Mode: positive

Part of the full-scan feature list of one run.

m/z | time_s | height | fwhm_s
497.314 | 682 | 3.1e1 | 4
159.964 | 683 | 1.2e1 | 5
270.907 | 683 | 6.1e0 | 4
467.139 | 684 | 1.6e1 | 5
506.267 | 685 | 2.1e1 | 4
661.084 | 685 | 9.1e0 | 2
267.163 | 686 | 1.1e1 | 2
125.978 | 686 | 1.5e1 | 4
101.965 | 686 | 8.1e0 | 2
535.243 | 686 | 5.1e0 | 4
176.966 | 687 | 6.1e0 | 6
527.248 | 687 | 6.4e1 | 3
300.981 | 687 | 8.1e0 | 2
982.540 | 687 | 7.1e0 | 5
113.967 | 688 | 7.1e1 | 18
110.019 | 688 | 5.9e1 | 33
412.207 | 688 | 9.1e0 | 4
102.033 | 688 | 5.1e0 | 7
637.208 | 689 | 2.2e1 | 4
452.236 | 689 | 2.1e1 | 3
523.298 | 689 | 4.8e1 | 6
115.971 | 689 | 3.1e1 | 5
156.993 | 689 | 1.4e1 | 7
576.250 | 689 | 1.3e1 | 4
138.979 | 689 | 1.3e1 | 4
149.995 | 689 | 5.1e0 | 5
153.987 | 690 | 1.4e1 | 5
634.202 | 691 | 1.3e1 | 3
618.241 | 691 | 5.1e0 | 4
186.969 | 691 | 6.7e1 | 6
115.967 | 692 | 3.2e1 | 9
101.073 | 692 | 1.8e1 | 11
165.989 | 693 | 2.0e1 | 6
145.928 | 693 | 8.3e0 | 5
100.509 | 694 | 5.1e1 | 29
523.296 | 694 | 4.6e1 | 4
261.229 | 694 | 3.9e1 | 5
111.980 | 694 | 1.7e1 | 5
101.063 | 694 | 1.1e1 | 8
532.339 | 694 | 3.2e1 | 6
112.521 | 695 | 1.9e1 | 7
125.973 | 695 | 9.1e0 | 4
242.885 | 696 | 8.1e0 | 4
143.961 | 697 | 3.9e1 | 4
140.996 | 697 | 3.4e1 | 8
169.975 | 697 | 8.2e0 | 4
223.989 | 697 | 2.0e1 | 6
112.967 | 697 | 1.0e1 | 5
114.075 | 697 | 9.1e0 | 5
632.200 | 698 | 2.9e1 | 5
144.986 | 698 | 1.5e1 | 7
279.242 | 698 | 1.4e1 | 4
597.331 | 698 | 8.1e0 | 6
610.213 | 698 | 5.1e0 | 5
142.963 | 698 | 1.2e1 | 4
124.972 | 698 | 8.1e0 | 3
115.970 | 699 | 3.2e1 | 4
637.213 | 699 | 2.9e1 | 3
101.072 | 699 | 1.2e1 | 4
532.345 | 700 | 3.8e1 | 4
354.278 | 700 | 3.6e1 | 6
113.017 | 700 | 2.5e1 | 7
139.990 | 701 | 5.5e1 | 4
112.518 | 701 | 2.1e1 | 9
334.267 | 701 | 1.3e1 | 4
195.996 | 701 | 8.1e0 | 4
167.988 | 701 | 8.1e0 | 4
130.968 | 702 | 3.7e1 | 7
184.991 | 702 | 5.6e1 | 17
333.240 | 702 | 4.9e1 | 5
143.968 | 702 | 4.6e1 | 6
336.254 | 703 | 2.2e1 | 10
508.343 | 703 | 4.1e0 | 5
529.255 | 703 | 3.0e1 | 5
114.074 | 703 | 9.6e0 | 6
124.955 | 703 | 7.1e0 | 6
109.521 | 703 | 4.2e0 | 4
141.001 | 704 | 2.8e1 | 5
114.970 | 705 | 1.1e1 | 7
143.962 | 705 | 3.8e1 | 7
487.247 | 706 | 8.7e1 | 6
108.959 | 707 | 8.1e0 | 4
171.139 | 707 | 6.1e0 | 5
223.999 | 707 | 2.6e1 | 9
101.074 | 707 | 1.8e1 | 5
259.204 | 707 | 8.3e0 | 5
166.961 | 707 | 3.0e0 | 4
505.250 | 708 | 1.6e1 | 5
139.989 | 708 | 6.5e1 | 4
507.275 | 708 | 2.9e1 | 7
336.261 | 709 | 3.0e1 | 7
149.953 | 709 | 1.5e1 | 4
116.969 | 709 | 4.1e0 | 5
100.015 | 709 | 1.3e1 | 5
102.030 | 709 | 8.1e0 | 5
102.503 | 710 | 5.1e0 | 4
115.967 | 710 | 3.5e1 | 12
258.873 | 710 | 1.2e1 | 5
496.338 | 711 | 4.4e1 | 7
130.968 | 711 | 2.7e1 | 6
144.983 | 711 | 1.7e1 | 6
169.984 | 711 | 1.9e1 | 8
141.967 | 712 | 9.5e1 | 4
128.953 | 712 | 4.3e1 | 18
632.215 | 712 | 7.1e0 | 5
246.882 | 713 | 4.1e0 | 5
184.991 | 713 | 5.7e1 | 4
241.888 | 713 | 3.3e1 | 4
149.989 | 713 | 9.1e0 | 5
653.203 | 713 | 7.4e0 | 5
110.963 | 713 | 7.1e0 | 5
337.280 | 714 | 4.6e1 | 5
101.018 | 714 | 5.1e0 | 4
113.966 | 714 | 7.0e1 | 70
108.971 | 714 | 7.9e0 | 5
137.975 | 715 | 1.6e1 | 5
597.313 | 715 | 2.7e1 | 4
101.076 | 715 | 1.5e1 | 5
158.966 | 716 | 7.6e1 | 5
143.969 | 716 | 4.7e1 | 4
112.515 | 716 | 2.6e1 | 3
415.288 | 716 | 1.9e1 | 4
100.965 | 716 | 7.1e0 | 6
114.018 | 716 | 6.7e0 | 8
126.964 | 717 | 1.1e1 | 4
630.449 | 717 | 3.0e0 | 5
489.326 | 717 | 3.5e1 | 4
243.898 | 717 | 2.0e1 | 3
101.510 | 717 | 1.2e1 | 5
114.972 | 717 | 1.0e1 | 4
174.954 | 717 | 5.1e0 | 6
337.274 | 718 | 5.4e1 | 4
154.977 | 718 | 5.1e1 | 6
577.375 | 718 | 1.0e1 | 4
223.985 | 719 | 3.1e1 | 4
183.964 | 719 | 1.4e1 | 2
195.990 | 719 | 8.1e0 | 3
528.416 | 719 | 4.3e1 | 5
322.300 | 719 | 1.9e1 | 5
313.244 | 720 | 8.9e1 | 9
484.386 | 720 | 7.1e1 | 8
110.019 | 720 | 5.4e1 | 11
130.969 | 720 | 2.4e1 | 4
112.384 | 720 | 3.0e0 | 5
440.369 | 721 | 8.6e1 | 4
186.974 | 721 | 5.7e1 | 13
489.339 | 721 | 5.5e1 | 4
396.331 | 721 | 7.0e1 | 9
410.348 | 721 | 3.6e1 | 7
254.917 | 722 | 8.1e0 | 4
111.443 | 722 | 2.3e0 | 4
651.215 | 722 | 7.1e0 | 5
115.967 | 723 | 4.2e1 | 9
117.965 | 723 | 1.8e1 | 5
396.340 | 723 | 7.0e1 | 4
533.356 | 723 | 1.9e1 | 5
650.188 | 725 | 9.1e0 | 4
336.293 | 725 | 3.3e1 | 3
358.267 | 726 | 4.3e1 | 3
165.993 | 726 | 3.5e1 | 9
159.972 | 726 | 1.7e1 | 5
127.967 | 726 | 9.1e0 | 3
110.968 | 726 | 7.1e0 | 4
371.286 | 726 | 3.5e1 | 3
108.968 | 726 | 1.3e1 | 4
379.304 | 727 | 6.7e1 | 7
101.069 | 727 | 9.1e0 | 4
153.985 | 727 | 8.2e0 | 6
244.891 | 727 | 6.5e0 | 3
100.010 | 728 | 1.6e1 | 9
102.509 | 728 | 1.2e1 | 8
145.957 | 728 | 2.2e1 | 5
480.275 | 728 | 8.5e0 | 6
303.882 | 728 | 7.1e0 | 9
306.913 | 728 | 6.1e0 | 6
128.954 | 729 | 3.5e1 | 11
115.963 | 729 | 3.5e1 | 7
169.984 | 729 | 1.5e1 | 2
183.974 | 729 | 1.1e1 | 2
147.980 | 731 | 7.1e0 | 3
140.953 | 731 | 2.5e1 | 4
100.017 | 731 | 1.7e1 | 8
296.157 | 731 | 8.1e0 | 5
249.914 | 731 | 5.1e0 | 4
143.967 | 732 | 5.0e1 | 11
158.967 | 732 | 8.7e1 | 28
596.260 | 732 | 8.1e0 | 4
110.018 | 733 | 6.2e1 | 7
151.985 | 733 | 1.2e1 | 11
328.267 | 733 | 6.2e0 | 5
137.969 | 733 | 2.1e1 | 6
113.016 | 734 | 2.2e1 | 3
532.375 | 734 | 1.4e1 | 6
114.016 | 734 | 1.2e1 | 3
459.341 | 735 | 1.5e1 | 4
261.222 | 735 | 1.0e1 | 3
111.522 | 735 | 4.8e1 | 34
140.996 | 735 | 4.3e1 | 7
243.893 | 735 | 2.3e1 | 6
166.993 | 735 | 1.3e1 | 5
